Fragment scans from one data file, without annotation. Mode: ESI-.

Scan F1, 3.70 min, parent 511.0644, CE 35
very strong (50-100%)	161.9862; 467.0512
strong (15-50%)	348.0693; 452.0275; 453.0352
medium (4-15%)	359.9007; 390.0972; 390.7711; 412.7592; 468.0543

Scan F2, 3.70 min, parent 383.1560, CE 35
very strong (50-100%)	207.1066
strong (15-50%)	113.0346; 323.1284
medium (4-15%)	157.0287; 161.0603; 175.0410; 208.1100; 302.8369; 303.8342; 307.1321

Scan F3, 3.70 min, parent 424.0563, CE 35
very strong (50-100%)	254.8561; 326.0877
strong (15-50%)	253.0464; 271.0569
medium (4-15%)	260.8730; 283.0682; 312.8306; 327.0912; 380.0292; 406.8903

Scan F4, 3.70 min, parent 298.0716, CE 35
very strong (50-100%)	162.0382
medium (4-15%)	178.0348
weak (0-4%)	163.0422; 169.0158

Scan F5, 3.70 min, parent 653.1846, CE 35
very strong (50-100%)	326.0877
medium (4-15%)	327.0911; 483.9837; 490.0010; 532.7024
weak (0-4%)	533.6991; 554.6915; 566.7889

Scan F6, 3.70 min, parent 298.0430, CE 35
very strong (50-100%)	162.0225
medium (4-15%)	178.0174; 226.9317
weak (0-4%)	163.0262; 168.9993; 280.0129

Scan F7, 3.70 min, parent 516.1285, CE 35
very strong (50-100%)	418.1507
medium (4-15%)	419.1542
weak (0-4%)	396.8264; 435.7655

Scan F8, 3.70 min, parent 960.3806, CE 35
very strong (50-100%)	669.2825
strong (15-50%)	670.2856
medium (4-15%)	639.2721; 916.3879
weak (0-4%)	582.2501

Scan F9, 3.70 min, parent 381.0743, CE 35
very strong (50-100%)	260.8997; 283.0969
medium (4-15%)	162.8562; 196.0453; 251.9477; 260.0645; 284.1009; 339.8822; 363.0680; 364.0380

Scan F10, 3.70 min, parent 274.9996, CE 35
very strong (50-100%)	96.9704
medium (4-15%)	105.0304; 155.0620; 177.0219; 231.1003; 238.9148
weak (0-4%)	203.9004; 203.9930; 221.9124; 247.0843

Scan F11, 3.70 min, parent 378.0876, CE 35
very strong (50-100%)	258.0439
medium (4-15%)	259.0471
weak (0-4%)	216.0331

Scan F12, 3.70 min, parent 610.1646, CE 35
very strong (50-100%)	283.0681
medium (4-15%)	260.8730; 284.0716; 326.0878; 433.9186
weak (0-4%)	342.8757; 511.7178; 589.9451
